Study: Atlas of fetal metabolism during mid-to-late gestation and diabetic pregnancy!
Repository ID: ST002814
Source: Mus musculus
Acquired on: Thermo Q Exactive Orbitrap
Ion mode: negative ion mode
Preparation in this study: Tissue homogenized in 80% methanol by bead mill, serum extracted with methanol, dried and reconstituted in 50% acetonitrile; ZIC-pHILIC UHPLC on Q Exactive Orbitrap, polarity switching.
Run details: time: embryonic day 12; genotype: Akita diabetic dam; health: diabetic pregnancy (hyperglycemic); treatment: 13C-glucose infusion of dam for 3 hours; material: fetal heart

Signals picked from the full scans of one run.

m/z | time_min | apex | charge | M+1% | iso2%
171.0403 | 8.77 | 6.5e4 | - | - | -
191.0460 | 8.77 | 6.1e4 | - | - | -
616.1488 | 8.77 | 5.3e4 | - | - | -
229.0826 | 8.77 | 5.3e4 | - | - | -
503.9987 | 8.77 | 4.4e4 | - | - | -
448.1126 | 8.77 | 4.2e4 | - | - | -
397.0383 | 8.77 | 3.9e4 | - | - | -
202.0715 | 8.77 | 2.9e4 | - | - | -
182.9488 | 8.77 | 2.5e4 | - | - | -
190.9832 | 8.77 | 1.6e4 | - | - | -
281.2483 | 8.77 | 1.4e4 | - | - | -
117.0318 | 8.83 | 4.5e4 | - | - | -
172.9571 | 8.83 | 4.2e4 | - | - | -
182.9292 | 8.83 | 3.9e4 | - | - | -
189.0508 | 8.83 | 3.4e4 | - | - | -
253.0500 | 8.83 | 3.2e4 | - | - | -
246.9678 | 8.83 | 2.9e4 | - | - | -
259.9844 | 8.83 | 2.8e4 | - | - | -
188.0193 | 8.83 | 2.7e4 | - | - | -
122.9663 | 8.83 | 2.7e4 | - | - | -
129.9919 | 8.83 | 2.4e4 | - | - | -
156.9421 | 8.83 | 2.4e4 | - | - | -
206.0460 | 8.83 | 2.1e4 | - | - | -
351.0471 | 8.88 | 1.8e5 | - | - | -
373.0290 | 8.88 | 7.7e4 | - | - | -
769.0748 | 8.88 | 4.5e4 | - | - | -
421.0389 | 8.88 | 2.9e4 | - | - | -
100.0213 | 8.88 | 2.2e4 | - | - | -
161.9927 | 8.93 | 2.3e5 | - | - | -
147.0199 | 8.93 | 2.3e5 | - | - | -
398.1299 | 8.93 | 2.2e5 | 1 | 17 | -
239.0340 | 8.93 | 1.7e5 | - | - | -
217.9884 | 8.93 | 1.6e5 | - | - | -
351.0993 | 8.93 | 1.5e5 | - | - | -
140.0284 | 8.93 | 1.5e5 | - | - | -
177.0396 | 8.93 | 1.2e5 | - | - | -
120.0191 | 8.93 | 1.1e5 | - | - | -
160.0240 | 8.93 | 8.4e4 | - | - | -
123.0188 | 8.93 | 8.2e4 | - | - | -
195.9686 | 8.93 | 7.9e4 | - | - | -
180.0035 | 8.93 | 7.7e4 | - | - | -
139.9666 | 8.93 | 7.5e4 | - | - | -
223.9935 | 8.93 | 7.1e4 | - | - | -
260.0886 | 8.93 | 6.4e4 | - | - | -
233.0775 | 8.93 | 6.2e4 | - | - | -
350.0491 | 8.93 | 5.3e4 | - | - | -
184.9671 | 8.93 | 5.1e4 | - | - | -
141.0078 | 8.93 | 4.4e4 | - | - | -
172.0242 | 8.93 | 4.3e4 | - | - | -
294.0828 | 8.93 | 3.6e4 | - | - | -
157.0132 | 8.93 | 3.3e4 | - | - | -
195.0292 | 8.93 | 2.4e4 | - | - | -
196.0241 | 8.93 | 2.4e4 | - | - | -
193.0345 | 8.99 | 3.0e5 | - | - | -
102.0265 | 8.99 | 1.3e5 | - | - | -
167.0088 | 8.99 | 1.2e5 | - | - | -
219.9775 | 8.99 | 8.7e4 | - | - | -
274.1407 | 8.99 | 7.2e4 | - | - | -
266.0880 | 8.99 | 7.1e4 | - | - | -
148.0232 | 8.99 | 6.7e4 | - | - | -
208.0243 | 8.99 | 6.4e4 | - | - | -
264.0358 | 8.99 | 6.3e4 | - | - | -
232.0210 | 8.99 | 4.6e4 | - | - | -
180.0293 | 8.99 | 3.9e4 | - | - | -
280.0130 | 8.99 | 3.8e4 | - | - | -
246.0254 | 8.99 | 3.7e4 | - | - | -
278.0516 | 8.99 | 3.1e4 | - | - | -
503.1613 | 8.99 | 2.4e4 | - | - | -
88.9867 | 8.99 | 1.8e4 | - | - | -
333.0589 | 9.04 | 3.5e5 | 1 | 10 | -
229.0113 | 9.04 | 3.0e5 | 1 | 14 | 20
277.0327 | 9.04 | 1.9e5 | - | - | -
259.9704 | 9.04 | 1.8e5 | - | - | -
139.9922 | 9.04 | 1.1e5 | - | - | -
622.0683 | 9.04 | 8.5e4 | - | - | -
445.0162 | 9.04 | 7.6e4 | - | - | -
209.0197 | 9.04 | 6.2e4 | - | - | -
140.0543 | 9.04 | 5.0e4 | - | - | -
364.0655 | 9.04 | 3.6e4 | - | - | -
240.0179 | 9.04 | 3.2e4 | - | - | -
179.0091 | 9.04 | 2.8e4 | - | - | -
433.9419 | 9.10 | 3.4e5 | - | - | -
182.0087 | 9.10 | 2.3e5 | - | - | -
326.9883 | 9.10 | 2.0e5 | - | - | -
414.0109 | 9.10 | 1.6e5 | - | - | -
194.9960 | 9.10 | 1.6e5 | - | - | -
138.0185 | 9.10 | 1.5e5 | - | - | -
651.8776 | 9.10 | 1.0e5 | - | - | -
489.9928 | 9.10 | 7.7e4 | - | - | -
523.9980 | 9.10 | 7.5e4 | - | - | -
96.9546 | 9.10 | 7.1e4 | - | - | -
749.8544 | 9.10 | 7.0e4 | - | - | -
555.8640 | 9.10 | 5.8e4 | - | - | -
424.9654 | 9.10 | 5.0e4 | - | - | -
184.9330 | 9.10 | 4.0e4 | - | - | -
105.0545 | 9.10 | 3.6e4 | - | - | -
139.0059 | 9.10 | 3.6e4 | - | - | -
409.1451 | 9.10 | 3.2e4 | - | - | -
280.0353 | 9.10 | 3.2e4 | - | - | -
210.0149 | 9.10 | 3.1e4 | - | - | -
